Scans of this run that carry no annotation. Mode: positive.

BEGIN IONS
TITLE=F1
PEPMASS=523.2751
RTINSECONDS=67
59.0617 32
88.1135 59
109.0749 43
184.0741 98
185.0794 43
186.0751 57
393.0818 10
393.0972 31
437.1824 44
438.1974 82
443.3315 88
449.1532 44
450.1506 100
463.1913 23
505.4238 47
506.2317 71
506.3412 47
END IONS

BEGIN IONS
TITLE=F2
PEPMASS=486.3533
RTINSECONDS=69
88.1132 44
89.0654 2
89.1162 3
100.1099 3
102.1269 2
119.0869 4
337.1612 3
365.3321 2
397.3360 3
399.2433 5
405.3629 5
415.3624 17
433.3634 17
451.3606 6
451.3806 4
469.2048 4
469.2603 10
469.3638 11
469.3917 7
486.3532 100
END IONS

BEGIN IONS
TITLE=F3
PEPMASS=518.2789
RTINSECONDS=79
88.1133 95
146.9816 22
313.2737 38
415.2117 6
459.2491 100
END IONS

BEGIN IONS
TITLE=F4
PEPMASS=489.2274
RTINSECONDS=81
59.0636 24
105.0702 1
119.0885 2
120.0868 2
133.0624 1
135.0830 1
249.1140 2
415.2126 1
416.2174 5
429.1306 1
431.1714 2
471.3432 1
472.2775 8
489.2248 100
END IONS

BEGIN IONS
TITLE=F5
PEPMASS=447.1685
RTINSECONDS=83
267.1620 100
285.1725 4
327.1866 29
327.2209 11
387.2349 6
447.1678 39
END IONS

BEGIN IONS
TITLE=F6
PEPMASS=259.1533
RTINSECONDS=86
68.9979 15
88.1158 9
98.9747 19
111.0089 8
129.0199 28
141.0706 7
158.0145 100
158.0775 5
172.1136 7
180.9762 8
185.0813 12
185.0871 5
189.1139 8
191.1778 5
199.1460 16
241.2024 6
242.2285 18
259.1517 18
END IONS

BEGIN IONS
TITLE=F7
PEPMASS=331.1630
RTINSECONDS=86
91.0574 85
92.0585 38
98.9838 88
129.0197 17
149.0259 89
150.0253 85
175.0012 36
176.9883 54
205.0885 55
206.0873 48
211.0176 39
220.1202 29
234.1440 36
235.1506 100
240.0792 21
253.0056 51
271.1561 49
272.1420 22
273.1725 33
275.0988 17
313.2569 48
314.1432 89
END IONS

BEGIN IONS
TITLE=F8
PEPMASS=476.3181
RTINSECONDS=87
74.0985 47
88.1123 3
308.1184 2
364.1798 3
420.2193 4
431.1726 24
435.1121 8
459.2612 3
459.3780 6
476.3182 100
END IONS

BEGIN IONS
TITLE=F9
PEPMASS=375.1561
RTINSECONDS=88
129.0676 2
133.0586 2
141.0687 5
142.0768 23
157.1001 43
173.0565 46
225.0883 23
274.1702 5
292.1352 2
317.1790 2
340.2780 2
375.1543 100
END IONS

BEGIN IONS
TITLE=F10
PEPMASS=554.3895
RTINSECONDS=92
184.0733 14
478.3286 7
496.3396 100
554.3926 15
END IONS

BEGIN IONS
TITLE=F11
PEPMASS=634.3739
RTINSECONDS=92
88.1123 12
184.0729 5
291.2263 1
459.2432 5
502.3441 4
518.2903 2
518.3206 5
535.3000 2
547.2458 1
547.3611 14
561.1725 1
572.1943 7
616.1812 3
617.1776 3
617.3134 1
617.4209 3
617.4518 1
634.3668 100
END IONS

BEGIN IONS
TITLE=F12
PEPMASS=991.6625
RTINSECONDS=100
104.1064 2
457.1563 3
458.1613 3
485.2609 6
492.3294 3
496.3336 11
499.2032 4
513.2075 3
514.2220 3
515.1740 3
515.2128 3
515.3730 4
519.3185 7
544.3345 50
545.3401 57
991.6674 100
END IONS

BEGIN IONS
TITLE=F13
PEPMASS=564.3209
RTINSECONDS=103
88.1131 37
119.0866 2
229.0018 2
279.1243 2
339.2491 4
340.2539 4
413.1957 5
435.1676 5
477.2192 5
547.2651 6
564.3190 100
END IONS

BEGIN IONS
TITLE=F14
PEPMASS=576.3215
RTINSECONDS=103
100.1134 12
165.0309 4
183.0421 10
184.0729 6
229.0021 28
379.1053 8
435.1682 77
477.2143 79
520.3387 25
559.2996 8
576.3196 100
END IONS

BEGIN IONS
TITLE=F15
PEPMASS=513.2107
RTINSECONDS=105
250.9854 11
457.1512 100
496.3929 5
513.2135 51
END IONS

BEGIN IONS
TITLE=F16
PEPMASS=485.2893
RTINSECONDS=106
119.0873 10
123.0903 4
189.1616 21
263.1265 12
263.1434 11
281.1514 14
281.2484 8
285.1842 4
324.3242 10
365.1693 13
404.3526 26
414.3492 5
422.3789 2
425.1449 2
425.1795 22
425.2138 8
425.2526 7
441.2467 5
450.3728 30
468.3768 4
468.4048 8
485.2945 100
END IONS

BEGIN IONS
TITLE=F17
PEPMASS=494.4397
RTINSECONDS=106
86.0966 4
88.1133 44
125.0005 3
147.0231 2
163.0193 9
181.0257 3
183.0337 3
229.0017 10
303.2299 3
379.1018 8
411.2249 2
421.2339 2
434.2846 3
435.1720 20
435.2798 22
437.1841 5
438.1748 7
459.3885 2
477.2156 21
477.2872 8
494.4435 100
END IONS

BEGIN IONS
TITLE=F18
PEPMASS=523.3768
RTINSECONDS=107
59.0626 4
104.1068 21
105.1104 6
124.9993 5
184.0730 100
185.0761 27
340.2923 5
505.3480 58
END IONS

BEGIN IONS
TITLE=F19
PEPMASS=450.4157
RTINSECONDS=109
59.0641 3
88.1129 69
349.1854 3
377.0917 5
415.3116 4
433.1522 32
450.4133 100
END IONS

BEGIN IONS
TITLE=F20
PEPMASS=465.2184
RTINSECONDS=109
119.0856 11
131.0862 4
167.0629 4
197.0711 9
220.1250 28
223.1479 13
224.1710 5
225.0652 7
235.1472 100
237.1613 22
259.0166 7
281.1114 15
299.1209 6
313.1396 9
331.1441 61
448.3546 9
END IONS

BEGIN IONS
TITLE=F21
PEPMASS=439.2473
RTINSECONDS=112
133.0655 4
135.0804 9
207.1007 7
263.1278 9
305.1729 4
319.1934 89
379.2162 16
439.2462 100
END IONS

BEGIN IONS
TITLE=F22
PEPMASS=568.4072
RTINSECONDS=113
184.0724 11
492.3405 7
510.3552 100
568.4070 15
END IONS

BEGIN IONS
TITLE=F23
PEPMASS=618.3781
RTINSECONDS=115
88.1133 15
102.1304 2
104.1065 2
133.0899 1
418.2740 2
473.2630 5
474.2642 9
531.2798 3
532.3322 2
533.3395 27
559.1624 2
601.4435 2
618.3768 100
END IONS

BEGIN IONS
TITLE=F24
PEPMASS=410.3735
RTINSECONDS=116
57.0730 3
59.0627 33
88.1123 8
100.1170 3
149.0217 5
211.1056 2
262.9828 4
279.2375 2
307.1945 3
309.1991 3
311.2114 1
323.2151 7
347.2679 4
352.2143 2
352.3189 2
352.3353 2
369.2053 5
375.2528 20
393.2143 3
393.3060 6
410.3712 100
END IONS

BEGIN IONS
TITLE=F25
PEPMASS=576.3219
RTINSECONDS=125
88.1133 49
119.0857 13
133.0650 3
263.1267 5
397.1989 5
411.1791 3
531.2733 34
576.3220 100
END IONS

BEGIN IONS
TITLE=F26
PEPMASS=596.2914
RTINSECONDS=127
88.1135 32
367.3315 2
385.3438 2
417.1623 4
436.3514 4
439.1618 3
497.2697 2
499.0771 2
511.2001 2
533.2172 7
536.1948 3
536.2670 5
536.2950 3
538.3152 2
543.4730 2
560.4710 5
560.4933 2
561.4892 7
578.4371 2
578.4833 20
579.4988 6
596.2866 100
END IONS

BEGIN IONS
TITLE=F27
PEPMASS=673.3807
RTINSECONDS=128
89.0609 12
133.0856 34
134.0917 6
143.1176 47
143.1545 51
177.1105 17
221.1379 6
296.1981 7
371.2249 8
416.2510 7
459.2812 77
460.2840 100
490.3646 6
553.4196 6
553.4498 9
656.4987 19
END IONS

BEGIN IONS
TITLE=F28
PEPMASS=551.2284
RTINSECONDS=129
119.0853 15
120.0888 12
295.1944 40
399.2060 4
533.2214 6
534.2823 100
551.2307 18
END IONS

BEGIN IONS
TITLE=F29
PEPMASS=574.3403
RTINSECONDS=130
88.1135 11
119.0854 4
184.0716 2
317.1843 3
403.1913 3
405.2015 4
421.2064 3
423.2234 3
453.1848 3
454.1872 8
487.2353 14
501.2086 1
514.3336 4
516.3524 1
532.1709 2
533.1675 10
539.2817 7
556.4393 4
557.2828 14
557.3091 2
557.4536 1
574.3406 100
END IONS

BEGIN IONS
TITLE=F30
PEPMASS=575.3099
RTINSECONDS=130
88.1135 9
119.0873 7
263.1280 2
271.1389 2
319.1909 4
323.2784 6
411.1700 12
422.2108 8
429.1829 2
455.1678 5
461.3599 4
487.2336 3
488.2288 2
488.2470 5
515.1902 23
531.2703 12
531.2982 3
539.4447 4
543.4122 3
557.4527 7
558.3001 7
575.3164 100
END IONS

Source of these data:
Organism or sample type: Homo sapiens
Clinical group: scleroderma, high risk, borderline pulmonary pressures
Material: plasma
Treatment: peak exercise
Method: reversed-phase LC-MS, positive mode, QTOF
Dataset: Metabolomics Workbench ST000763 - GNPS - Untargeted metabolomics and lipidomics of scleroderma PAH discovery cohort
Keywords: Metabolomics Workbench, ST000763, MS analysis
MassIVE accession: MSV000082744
